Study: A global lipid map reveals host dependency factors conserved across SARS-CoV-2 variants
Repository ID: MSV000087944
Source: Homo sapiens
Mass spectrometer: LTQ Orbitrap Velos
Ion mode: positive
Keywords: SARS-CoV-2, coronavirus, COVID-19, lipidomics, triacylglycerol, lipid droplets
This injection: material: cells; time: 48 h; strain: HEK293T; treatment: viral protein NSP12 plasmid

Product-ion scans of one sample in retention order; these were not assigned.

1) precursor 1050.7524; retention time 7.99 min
(104.108 : 69) | (136.958 : 3) | (144.868 : 3) | (184.074 : 100) | (228.779 : 3) | (258.112 : 3) | (262.741 : 4) | (323.994 : 3) | (344.777 : 3) | (350.708 : 3) | (486.049 : 4) | (504.348 : 8) | (511.392 : 9) | (522.359 : 63) | (529.401 : 64) | (675.732 : 3) | (743.067 : 3) | (802.599 : 4) | (814.766 : 4) | (822.044 : 3) | (890.794 : 3)

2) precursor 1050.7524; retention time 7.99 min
(504.438 : 10) | (511.437 : 10) | (522.395 : 85) | (528.527 : 4) | (529.383 : 100) | (536.433 : 7) | (543.558 : 6) | (625.376 : 20) | (632.522 : 22)

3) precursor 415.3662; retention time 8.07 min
(119.156 : 23) | (255.166 : 3) | (295.161 : 5) | (355.436 : 25) | (356.388 : 11) | (357.316 : 100) | (397.330 : 12) | (398.372 : 42)

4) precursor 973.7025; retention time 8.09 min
(346.316 : 11) | (469.347 : 20) | (486.553 : 8) | (487.346 : 100) | (912.640 : 6)

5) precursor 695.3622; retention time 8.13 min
(184.047 : 85) | (211.053 : 15) | (307.283 : 20) | (354.416 : 20) | (361.130 : 15) | (383.326 : 18) | (399.319 : 18) | (419.377 : 33) | (453.042 : 33) | (475.496 : 22) | (487.358 : 13) | (506.486 : 39) | (531.406 : 22) | (535.483 : 15) | (551.708 : 35) | (553.475 : 16) | (607.265 : 20) | (609.542 : 29) | (613.379 : 100) | (614.704 : 37) | (634.622 : 29) | (635.256 : 37) | (636.356 : 21) | (637.305 : 16) | (639.540 : 36) | (676.534 : 13) | (677.477 : 92) | (678.543 : 16)

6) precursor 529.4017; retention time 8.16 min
(104.108 : 56) | (184.075 : 100) | (346.336 : 3) | (511.392 : 9) | (529.403 : 28)

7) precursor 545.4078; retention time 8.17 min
(104.107 : 22) | (105.111 : 9) | (127.040 : 6) | (127.158 : 6) | (188.892 : 5) | (224.976 : 6) | (225.035 : 6) | (245.222 : 10) | (273.981 : 13) | (299.928 : 6) | (315.341 : 7) | (319.909 : 6) | (324.006 : 7) | (326.922 : 6) | (346.334 : 100) | (389.693 : 7) | (462.467 : 7) | (486.270 : 49) | (512.710 : 6) | (538.557 : 6)

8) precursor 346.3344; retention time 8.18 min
(79.022 : 8) | (93.087 : 15) | (95.008 : 34) | (96.113 : 11) | (97.103 : 15) | (99.066 : 14) | (107.012 : 11) | (111.132 : 9) | (113.127 : 9) | (121.042 : 31) | (122.115 : 14) | (123.101 : 8) | (129.098 : 11) | (134.961 : 44) | (136.170 : 10) | (149.061 : 41) | (153.181 : 10) | (154.202 : 9) | (163.043 : 23) | (167.159 : 8) | (177.200 : 15) | (181.213 : 8) | (200.236 : 9) | (253.321 : 10) | (271.321 : 17) | (272.252 : 100) | (286.331 : 9) | (327.326 : 10)

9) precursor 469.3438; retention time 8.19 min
(97.890 : 7) | (98.876 : 6) | (100.009 : 6) | (121.143 : 5) | (123.164 : 6) | (139.018 : 5) | (150.142 : 6) | (155.011 : 71) | (156.018 : 7) | (224.963 : 7) | (272.297 : 38) | (315.340 : 35) | (329.174 : 9) | (355.980 : 5) | (408.388 : 18) | (413.062 : 13) | (469.342 : 100)

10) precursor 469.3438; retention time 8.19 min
(271.282 : 3) | (272.274 : 9) | (315.331 : 11) | (408.454 : 9) | (413.124 : 4) | (424.827 : 4) | (426.283 : 100) | (451.474 : 13) | (452.482 : 3)

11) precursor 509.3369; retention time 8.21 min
(447.406 : 5) | (448.347 : 93) | (465.428 : 5) | (466.354 : 100) | (491.379 : 14)

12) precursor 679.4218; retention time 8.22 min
(301.081 : 8) | (309.221 : 3) | (335.413 : 3) | (379.315 : 3) | (400.728 : 3) | (401.350 : 31) | (402.306 : 4) | (618.389 : 4) | (621.290 : 3) | (636.514 : 5) | (661.422 : 100) | (662.525 : 79)
